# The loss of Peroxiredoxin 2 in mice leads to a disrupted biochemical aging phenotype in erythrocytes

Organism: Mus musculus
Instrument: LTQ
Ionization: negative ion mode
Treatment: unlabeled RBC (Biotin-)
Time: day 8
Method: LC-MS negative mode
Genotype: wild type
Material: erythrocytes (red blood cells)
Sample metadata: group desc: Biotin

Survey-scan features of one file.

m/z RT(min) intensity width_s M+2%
636.5 5.62 2.7e6 2 -
316.8 5.62 1.2e6 2 -
363.3 5.62 2.6e5 2 -
634.7 5.62 1.9e5 2 -
500.4 5.62 1.6e5 2 -
315.7 5.62 1.0e5 2 -
659.9 5.62 4.8e4 2 -
482.1 5.62 3.1e4 2 -
664.2 5.62 3.0e4 4 -
415.5 5.62 3.0e4 2 -
820.2 5.62 2.8e4 10 -
767.6 5.62 2.4e4 2 -
886.6 5.62 1.9e4 1 -
431.1 5.62 1.9e4 3 -
764.0 5.63 2.8e4 4 -
742.5 5.63 2.7e4 1 20
872.8 5.63 2.6e4 1 -
313.3 5.63 2.0e4 5 -
169.1 5.63 1.8e4 5 -
601.6 5.64 1.3e5 2 -
793.7 5.64 2.4e4 6 -
407.4 5.64 2.0e4 8 -
795.2 5.64 1.9e4 9 -
201.2 5.64 1.7e4 4 -
602.2 5.64 2.0e5 2 -
469.3 5.64 4.5e4 2 -
476.3 5.64 3.1e4 4 -
604.3 5.64 3.0e4 2 -
739.5 5.64 2.0e4 6 -
885.7 5.64 1.8e4 4 -
283.3 5.65 7.4e6 1 2
567.0 5.65 5.3e5 1 6
328.9 5.65 1.6e5 1 -
566.3 5.65 8.1e4 2 -
565.4 5.65 3.5e4 3 -
629.0 5.65 1.9e4 3 -
808.1 5.66 5.3e4 10 -
372.6 5.66 2.0e4 1 -
446.5 5.67 5.8e4 40 -
794.2 5.67 3.5e4 5 -
331.3 5.68 1.8e5 34 -
309.4 5.68 8.9e4 2 -
856.1 5.69 4.9e4 10 -
860.7 5.69 2.5e4 4 -
842.1 5.69 2.4e4 10 -
379.3 5.69 2.3e4 2 -
330.5 5.69 1.8e4 2 -
453.3 5.70 3.9e4 2 -
528.4 5.70 3.3e4 3 -
469.2 5.70 2.0e4 3 -
527.4 5.70 1.8e4 3 -
857.1 5.71 3.7e4 7 -
835.3 5.72 2.6e4 4 -
405.5 5.72 2.5e4 16 -
229.2 5.72 2.3e4 5 -
219.2 5.73 1.9e5 3 3
334.5 5.73 3.6e4 2 -
355.3 5.73 2.6e4 3 -
355.0 5.73 4.1e4 2 -
886.3 5.73 1.8e4 5 -
106.9 5.74 7.6e4 8 -
777.1 5.74 7.0e4 12 -
404.4 5.74 3.8e4 39 -
528.4 5.74 2.5e4 2 -
627.4 5.74 1.7e4 8 -
789.6 5.75 3.5e4 39 -
618.0 5.75 3.1e4 2 -
398.8 5.75 2.3e4 15 -
335.5 5.75 1.8e4 3 -
106.3 5.75 4.6e4 6 -
452.4 5.75 2.1e4 2 -
293.2 5.76 3.6e4 2 -
776.4 5.76 3.2e4 4 -
811.4 5.77 1.1e5 7 7
594.0 5.77 4.2e4 2 18
580.0 5.77 2.9e4 2 -
845.9 5.77 2.0e4 2 -
423.4 5.77 1.8e4 15 -
245.3 5.77 3.5e4 2 -
760.7 5.78 4.4e4 18 -
536.5 5.78 3.2e4 7 -
766.5 5.78 2.8e4 8 -
406.5 5.78 2.4e4 37 -
329.3 5.79 2.3e4 7 -
151.1 5.79 2.0e4 52 -
497.9 5.79 1.8e4 3 -
443.3 5.79 1.8e4 3 -
810.4 5.79 2.2e5 7 -
778.1 5.79 4.2e4 9 -
887.2 5.79 2.0e4 9 -
478.3 5.80 6.9e4 2 -
773.7 5.80 2.3e4 8 -
764.2 5.80 2.2e4 4 -
282.4 5.80 1.8e4 12 -
620.6 5.81 3.0e4 34 -
762.5 5.81 2.8e4 4 -
330.6 5.81 2.3e4 2 -
618.0 5.81 5.5e4 2 -
711.0 5.81 5.5e4 2 8
604.1 5.81 2.7e4 2 -
